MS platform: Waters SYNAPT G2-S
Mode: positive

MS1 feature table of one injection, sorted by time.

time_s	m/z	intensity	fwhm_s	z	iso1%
677	831.690	3.9e2	40	-	-
677	677.468	3.9e2	56	-	-
677	167.079	3.0e2	40	-	-
677	808.739	2.4e2	53	-	-
681	611.421	1.7e3	15	-	-
681	608.943	1.1e3	12	-	-
681	405.172	9.0e2	225	-	-
681	449.198	4.8e2	265	-	-
681	588.805	3.0e2	28	-	-
681	207.099	2.6e2	32	-	-
681	127.087	2.0e2	28	-	-
685	175.133	8.1e2	45	-	-
685	381.111	6.3e2	61	-	-
685	786.812	4.4e2	40	-	-
685	445.167	3.8e2	182	-	-
685	329.196	3.5e2	69	-	-
685	396.873	3.0e2	48	-	-
685	243.928	2.8e2	64	-	-
685	533.218	2.8e2	77	-	-
685	803.647	2.7e2	69	-	-
685	299.182	2.7e2	56	-	-
685	577.244	2.3e2	40	-	-
685	329.157	2.2e2	28	-	-
685	141.102	2.0e2	28	-	-
688	375.213	1.5e3	241	-	-
688	174.083	6.2e2	250	-	-
688	333.094	5.3e2	181	-	-
688	139.123	4.9e2	117	-	-
688	201.110	4.9e2	84	-	-
688	327.252	4.4e2	23	-	-
688	180.114	4.2e2	48	-	-
688	317.136	3.8e2	44	-	-
688	455.310	3.4e2	15	-	-
688	342.269	2.3e2	40	-	-
693	361.146	1.5e3	241	-	-
693	443.306	7.3e2	20	-	-
693	286.951	4.8e2	92	-	-
693	385.294	4.4e2	15	-	-
693	471.286	3.8e2	23	-	-
693	168.114	3.2e2	153	-	-
693	388.391	2.5e2	89	-	-
696	367.151	6.0e2	28	-	-
696	430.388	4.7e2	51	-	-
696	241.177	3.6e2	40	-	-
696	149.108	3.6e2	222	-	-
696	398.241	3.2e2	44	-	-
696	818.665	3.1e2	32	-	-
696	672.764	3.0e2	53	-	-
696	493.225	2.7e2	32	-	-
696	274.096	2.5e2	28	-	-
696	262.114	2.1e2	36	-	-
701	640.442	1.4e3	16	2	67
701	677.437	1.1e3	32	-	-
701	109.077	8.4e2	225	-	-
701	368.425	5.4e2	92	-	-
701	844.785	3.3e2	44	-	-
701	272.154	3.2e2	81	-	-
701	259.917	2.6e2	28	-	-
705	179.064	1.4e3	242	-	-
705	582.854	5.3e2	25	-	-
705	410.848	4.7e2	101	-	-
705	270.977	4.2e2	232	-	-
705	448.886	3.0e2	36	-	-
705	180.102	3.0e2	132	-	-
705	128.954	2.8e2	48	-	-
705	733.555	2.4e2	32	-	-
705	102.129	1.6e2	33	-	-
709	125.108	1.4e3	234	-	-
709	377.120	6.3e2	108	-	-
709	178.134	4.5e2	119	-	-
709	614.812	3.4e2	81	-	-
709	114.092	2.9e2	56	-	-
709	172.110	2.9e2	33	-	-
709	345.187	2.8e2	48	-	-
709	243.941	2.8e2	23	-	-
709	140.083	2.7e2	28	-	-
709	121.076	2.6e2	20	-	-
709	251.047	1.9e2	48	-	-
713	245.099	1.2e3	241	-	-
713	333.150	4.7e2	36	-	-
713	389.096	3.5e2	32	-	-
713	188.118	3.4e2	96	-	-
713	183.094	2.4e2	32	-	-
716	357.147	2.1e3	48	1	26
716	485.302	8.4e2	25	-	-
716	310.915	5.6e2	28	-	-
716	227.126	4.8e2	197	-	-
716	153.114	3.6e2	177	-	-
716	258.138	3.2e2	40	-	-
716	179.130	2.8e2	40	-	-
716	336.128	2.6e2	76	-	-
716	126.067	2.5e2	48	-	-
721	122.097	1.8e3	229	-	-
721	373.121	1.1e3	43	-	-
721	469.328	8.1e2	28	-	-
721	176.118	6.1e2	160	-	-
721	666.980	4.2e2	25	-	-
721	175.097	2.7e2	96	-	-
721	257.098	2.3e2	32	-	-
721	232.168	1.9e2	33	-	-
724	213.110	1.4e3	229	-	-
724	245.136	5.3e2	100	-	-
724	745.593	4.5e2	40	-	-
724	136.087	4.4e2	245	-	-
724	173.109	3.8e2	36	-	-
724	410.852	3.6e2	20	-	-
724	308.206	3.6e2	137	-	-
724	293.172	3.4e2	108	-	-
724	261.147	3.3e2	33	-	-
724	279.193	3.2e2	51	-	-
724	831.675	3.0e2	36	-	-
724	399.308	2.9e2	49	-	-
729	273.094	1.6e3	250	1	20
729	761.567	8.8e2	36	1	36
729	669.459	6.1e2	25	-	-
729	164.119	6.1e2	157	-	-
729	150.977	5.0e2	149	-	-
729	147.092	4.3e2	233	-	-
729	259.153	3.7e2	40	-	-
729	165.102	3.6e2	200	-	-
729	787.589	3.2e2	76	-	-
729	771.607	3.0e2	25	-	-
729	493.120	2.9e2	32	-	-
729	240.004	2.6e2	48	-	-
729	307.151	2.5e2	48	-	-
729	126.102	2.5e2	40	-	-
729	834.740	2.4e2	35	-	-
733	257.136	1.5e3	245	-	-
733	301.139	6.2e2	96	-	-
733	333.097	6.1e2	28	-	-
733	149.083	5.7e2	112	-	-
733	845.699	4.9e2	35	-	-
733	441.107	4.4e2	40	-	-
733	179.118	3.7e2	149	-	-
733	249.048	3.6e2	41	-	-
733	465.174	3.5e2	73	-	-
733	256.264	3.1e2	33	-	-
733	164.107	2.8e2	108	-	-
733	136.049	2.6e2	28	-	-
733	158.155	1.9e2	36	-	-
737	355.152	7.6e2	20	-	-
737	151.123	6.0e2	79	-	-
737	373.220	5.1e2	40	-	-
737	201.111	4.8e2	89	-	-
737	385.291	4.5e2	60	-	-
737	191.129	4.4e2	153	-	-
737	401.142	3.7e2	73	-	-
737	358.842	2.5e2	53	-	-
737	163.087	2.2e2	20	-	-
741	301.162	1.0e3	242	-	-
741	719.521	5.4e2	56	-	-
741	166.110	4.3e2	72	-	-
741	103.076	4.2e2	217	-	-
741	691.488	4.0e2	36	-	-
741	284.331	3.4e2	28	-	-
741	733.540	3.3e2	60	-	-
741	245.115	2.6e2	28	-	-
741	166.952	2.5e2	40	-	-
741	291.157	2.2e2	20	-	-
741	159.092	2.0e2	43	-	-
741	313.212	1.9e2	28	-	-
744	271.151	1.1e3	225	-	-
744	174.128	1.1e3	262	-	-
744	290.075	5.3e2	64	-	-
744	148.112	4.3e2	197	-	-
744	138.092	4.3e2	96	-	-
744	277.104	4.0e2	48	-	-
744	241.177	3.9e2	28	-	-
744	182.190	3.9e2	73	-	-
744	698.775	3.2e2	51	-	-
744	156.081	3.1e2	132	-	-
744	349.180	3.0e2	104	-	-
744	621.270	2.7e2	44	-	-
744	379.905	2.3e2	36	-	-
749	213.146	1.1e3	249	-	-
749	111.092	9.3e2	210	-	-
749	305.156	4.8e2	136	-	-
749	317.136	3.5e2	21	-	-
749	400.216	3.2e2	99	-	-
749	241.104	3.1e2	51	-	-
749	126.078	3.1e2	51	-	-
753	177.113	6.8e2	205	-	-
753	421.146	4.9e2	177	-	-
753	414.265	4.6e2	40	-	-
753	399.250	3.7e2	73	-	-
753	181.095	3.5e2	117	-	-
753	204.126	3.1e2	56	-	-
753	121.076	2.7e2	44	-	-
753	339.156	2.7e2	44	-	-
753	203.130	2.6e2	43	-	-
753	165.048	2.2e2	32	-	-
753	191.030	1.8e2	36	-	-
757	123.092	1.5e3	237	-	-
757	705.502	5.0e2	61	-	-
757	325.271	4.9e2	109	-	-
757	279.195	3.2e2	32	-	-
757	192.139	3.1e2	64	-	-
757	522.595	2.0e2	25	-	-
761	138.103	1.3e3	222	-	-
761	271.188	9.2e2	245	-	-
